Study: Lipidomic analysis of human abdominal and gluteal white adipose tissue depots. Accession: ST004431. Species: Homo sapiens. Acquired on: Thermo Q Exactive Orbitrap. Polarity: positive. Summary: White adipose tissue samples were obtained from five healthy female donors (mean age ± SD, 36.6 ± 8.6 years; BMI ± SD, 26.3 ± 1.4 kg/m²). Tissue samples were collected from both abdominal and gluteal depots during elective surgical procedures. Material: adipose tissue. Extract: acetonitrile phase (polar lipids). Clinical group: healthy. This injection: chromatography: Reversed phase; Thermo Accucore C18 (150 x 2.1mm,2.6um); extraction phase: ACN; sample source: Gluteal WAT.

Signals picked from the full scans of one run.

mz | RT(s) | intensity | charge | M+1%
672.6282 | 1023 | 1.1e5 | - | -
476.3087 | 1023 | 4.9e4 | - | -
1055.3003 | 1025 | 3.9e5 | 1 | 84
1054.2998 | 1025 | 3.6e5 | - | -
729.6019 | 1025 | 7.0e4 | - | -
698.6311 | 1025 | 6.2e4 | - | -
724.6465 | 1025 | 6.1e4 | - | -
479.1078 | 1025 | 5.5e4 | - | -
659.9852 | 1025 | 5.3e4 | - | -
505.3914 | 1025 | 5.0e4 | - | -
432.3331 | 1025 | 4.7e4 | - | -
261.0931 | 1028 | 6.0e4 | - | -
478.1796 | 1028 | 5.3e4 | - | -
744.6553 | 1031 | 7.5e4 | - | -
843.7374 | 1031 | 6.0e4 | - | -
335.2212 | 1031 | 4.9e4 | - | -
626.5377 | 1033 | 4.9e4 | - | -
825.7749 | 1033 | 4.9e4 | - | -
283.2268 | 1033 | 4.4e4 | - | -
271.1897 | 1039 | 5.0e4 | - | -
429.8445 | 1041 | 5.1e4 | - | -
773.5487 | 1044 | 4.7e4 | - | -
385.1792 | 1047 | 1.1e5 | - | -
284.9941 | 1047 | 5.0e4 | - | -
264.9291 | 1047 | 4.1e4 | - | -
738.6624 | 1049 | 2.6e5 | 1 | 59
743.6180 | 1049 | 2.1e5 | 1 | 44
287.2224 | 1049 | 5.8e4 | - | -
895.7389 | 1049 | 5.4e4 | - | -
306.2434 | 1049 | 5.2e4 | - | -
848.7718 | 1049 | 5.1e4 | - | -
790.6940 | 1052 | 2.7e5 | 1 | 58
795.6493 | 1052 | 2.4e5 | 1 | 53
659.5158 | 1052 | 4.9e4 | - | -
764.6782 | 1057 | 3.3e5 | 1 | 53
769.6336 | 1057 | 2.9e5 | 1 | 48
821.6650 | 1057 | 2.1e5 | 1 | 51
712.6468 | 1057 | 2.0e5 | 1 | 46
717.6020 | 1057 | 1.6e5 | 1 | 45
575.8489 | 1057 | 5.3e4 | - | -
740.6722 | 1057 | 5.2e4 | - | -
575.1265 | 1060 | 5.8e4 | - | -
371.8856 | 1063 | 4.4e4 | - | -
885.6748 | 1065 | 1.6e5 | - | -
842.7267 | 1065 | 1.4e5 | 1 | 68
847.6812 | 1065 | 1.3e5 | 1 | 53
880.7200 | 1065 | 1.1e5 | - | -
619.3535 | 1065 | 6.1e4 | - | -
631.8105 | 1065 | 6.0e4 | - | -
818.7200 | 1065 | 5.8e4 | - | -
474.3803 | 1065 | 5.5e4 | - | -
896.7989 | 1065 | 5.3e4 | - | -
796.7395 | 1065 | 4.8e4 | - | -
878.7448 | 1065 | 4.7e4 | - | -
635.8807 | 1065 | 4.2e4 | - | -
881.7233 | 1068 | 1.1e5 | - | -
314.2780 | 1068 | 5.1e4 | - | -
270.2149 | 1068 | 4.7e4 | - | -
679.3681 | 1068 | 3.8e4 | - | -
1129.3198 | 1071 | 3.8e5 | 1 | 92
1128.3190 | 1071 | 3.3e5 | - | -
402.3587 | 1071 | 5.1e4 | - | -
868.7419 | 1073 | 1.1e5 | - | -
873.6968 | 1073 | 8.0e4 | - | -
880.7615 | 1073 | 5.7e4 | - | -
370.2959 | 1073 | 5.3e4 | - | -
353.2692 | 1073 | 4.7e4 | - | -
672.5269 | 1076 | 5.3e4 | - | -
359.8597 | 1076 | 4.3e4 | - | -
333.3354 | 1079 | 4.6e4 | - | -
752.6780 | 1081 | 1.2e5 | - | -
878.7454 | 1081 | 5.5e4 | - | -
269.1754 | 1081 | 4.5e4 | - | -
356.3896 | 1084 | 5.4e4 | - | -
626.5374 | 1084 | 5.0e4 | - | -
476.9072 | 1084 | 4.3e4 | - | -
810.7194 | 1084 | 3.9e4 | - | -
894.7561 | 1089 | 8.0e4 | - | -
899.7127 | 1089 | 7.0e4 | - | -
731.6176 | 1089 | 6.2e4 | - | -
659.5154 | 1089 | 5.3e4 | - | -
522.3861 | 1089 | 5.1e4 | - | -
825.7753 | 1089 | 4.7e4 | - | -
522.8547 | 1089 | 4.4e4 | - | -
746.5647 | 1089 | 4.3e4 | - | -
726.6624 | 1092 | 8.0e4 | - | -
753.6812 | 1092 | 6.8e4 | - | -
409.2727 | 1092 | 4.8e4 | - | -
426.2194 | 1092 | 4.6e4 | - | -
757.6336 | 1095 | 1.2e5 | - | -
282.2800 | 1095 | 5.6e4 | - | -
415.1068 | 1095 | 5.1e4 | - | -
619.3537 | 1095 | 5.0e4 | - | -
773.5483 | 1095 | 4.3e4 | - | -
504.3215 | 1097 | 5.7e4 | - | -
629.0986 | 1097 | 4.8e4 | - | -
601.4728 | 1097 | 4.8e4 | - | -
778.6938 | 1100 | 1.3e5 | 1 | 55
783.6496 | 1100 | 1.1e5 | 1 | 48
372.0669 | 1100 | 5.5e4 | - | -
497.8324 | 1100 | 4.4e4 | - | -
804.7102 | 1102 | 7.8e4 | - | -
809.6654 | 1105 | 7.1e4 | - | -
532.8832 | 1105 | 5.7e4 | - | -
406.9541 | 1105 | 5.5e4 | - | -
374.0639 | 1105 | 5.0e4 | - | -
291.1950 | 1108 | 5.6e4 | - | -
267.1585 | 1108 | 5.4e4 | - | -
478.1796 | 1108 | 5.3e4 | - | -
432.9197 | 1108 | 4.0e4 | - | -
314.2779 | 1111 | 4.8e4 | - | -
251.1640 | 1111 | 4.6e4 | - | -
270.2150 | 1113 | 5.0e4 | - | -
771.6490 | 1116 | 5.5e5 | 1 | 51
839.6544 | 1116 | 1.9e5 | 1 | 51
865.6701 | 1116 | 1.4e5 | 1 | 52
550.4186 | 1116 | 4.2e4 | - | -
787.6231 | 1119 | 8.8e4 | - | -
400.8286 | 1119 | 4.5e4 | - | -
688.5230 | 1121 | 5.1e4 | - | -
432.3332 | 1121 | 4.5e4 | - | -
341.2331 | 1121 | 4.4e4 | - | -
813.6402 | 1124 | 1.1e5 | 1 | 58
909.7545 | 1124 | 8.0e4 | - | -
904.7977 | 1124 | 7.4e4 | - | -
796.7406 | 1124 | 5.3e4 | - | -
488.9571 | 1124 | 5.0e4 | - | -
773.5482 | 1124 | 4.7e4 | - | -
795.7265 | 1124 | 4.7e4 | - | -
551.5044 | 1124 | 4.3e4 | - | -
870.7573 | 1127 | 5.7e5 | 1 | 59
875.7121 | 1127 | 4.7e5 | 1 | 57
740.6780 | 1127 | 3.2e5 | 1 | 51
745.6331 | 1127 | 2.6e5 | 1 | 54
891.6861 | 1129 | 1.1e5 | - | -
457.2755 | 1129 | 5.0e4 | - | -
584.5259 | 1129 | 4.6e4 | - | -
272.2227 | 1129 | 4.2e4 | - | -
427.2465 | 1132 | 5.9e4 | - | -
582.8640 | 1132 | 5.8e4 | - | -
299.2225 | 1132 | 5.3e4 | - | -
896.7702 | 1135 | 4.5e5 | 1 | 59
901.7276 | 1135 | 3.9e5 | 1 | 63
917.7013 | 1135 | 1.0e5 | 1 | 66
643.8362 | 1137 | 4.7e4 | - | -
522.3856 | 1140 | 5.7e4 | - | -
298.2463 | 1140 | 5.1e4 | - | -
415.1068 | 1140 | 5.0e4 | - | -
754.6934 | 1143 | 1.6e5 | 1 | 53
759.6488 | 1143 | 1.3e5 | - | -
267.1585 | 1143 | 5.0e4 | - | -
476.3084 | 1143 | 4.9e4 | - | -
654.5691 | 1145 | 4.7e4 | - | -
425.1356 | 1148 | 1.6e5 | - | -
863.7115 | 1148 | 5.9e4 | - | -
1143.3721 | 1151 | 3.7e5 | 1 | 99
1142.3708 | 1151 | 3.0e5 | - | -
476.9068 | 1151 | 4.9e4 | - | -
837.6955 | 1153 | 1.4e5 | 1 | 47
833.7442 | 1156 | 1.0e5 | - | -
893.8009 | 1156 | 6.5e4 | - | -
255.9786 | 1159 | 6.1e4 | - | -
426.2191 | 1159 | 5.2e4 | - | -
760.6522 | 1161 | 7.5e4 | - | -
402.3587 | 1161 | 5.4e4 | - | -
833.2430 | 1161 | 4.9e4 | - | -
859.7601 | 1161 | 4.6e4 | - | -
335.2218 | 1161 | 4.3e4 | - | -
780.7092 | 1164 | 2.8e5 | 1 | 52
785.6647 | 1164 | 2.6e5 | 1 | 55
806.7251 | 1164 | 2.5e5 | 1 | 61
927.7432 | 1164 | 1.4e5 | 1 | 59
714.4704 | 1164 | 1.2e5 | - | -
832.7410 | 1164 | 1.2e5 | - | -
836.7342 | 1164 | 9.4e4 | - | -
880.7625 | 1164 | 6.8e4 | - | -
626.5373 | 1164 | 6.1e4 | - | -
601.4728 | 1164 | 5.4e4 | - | -
333.3352 | 1164 | 5.4e4 | - | -
811.6808 | 1167 | 2.3e5 | 1 | 52
648.4643 | 1167 | 6.5e4 | - | -
922.7880 | 1169 | 1.6e5 | 1 | 51
270.3162 | 1169 | 5.3e4 | - | -
295.2126 | 1172 | 5.9e4 | - | -
370.2958 | 1175 | 5.6e4 | - | -
255.1960 | 1175 | 5.5e4 | - | -
893.7010 | 1178 | 4.5e5 | 1 | 66
841.6693 | 1178 | 4.4e5 | 1 | 49
924.7914 | 1178 | 6.7e4 | - | -
522.3859 | 1178 | 6.2e4 | - | -
371.8855 | 1178 | 5.4e4 | - | -
483.3424 | 1178 | 5.2e4 | - | -
421.8894 | 1178 | 4.8e4 | - | -
687.2031 | 1180 | 4.4e4 | - | -
867.6852 | 1183 | 5.3e5 | 1 | 52
721.5546 | 1183 | 1.4e5 | - | -
728.6603 | 1183 | 1.2e5 | - | -
683.6021 | 1183 | 1.2e5 | 1 | 52
635.8809 | 1183 | 5.9e4 | - | -
531.4091 | 1183 | 5.6e4 | - | -
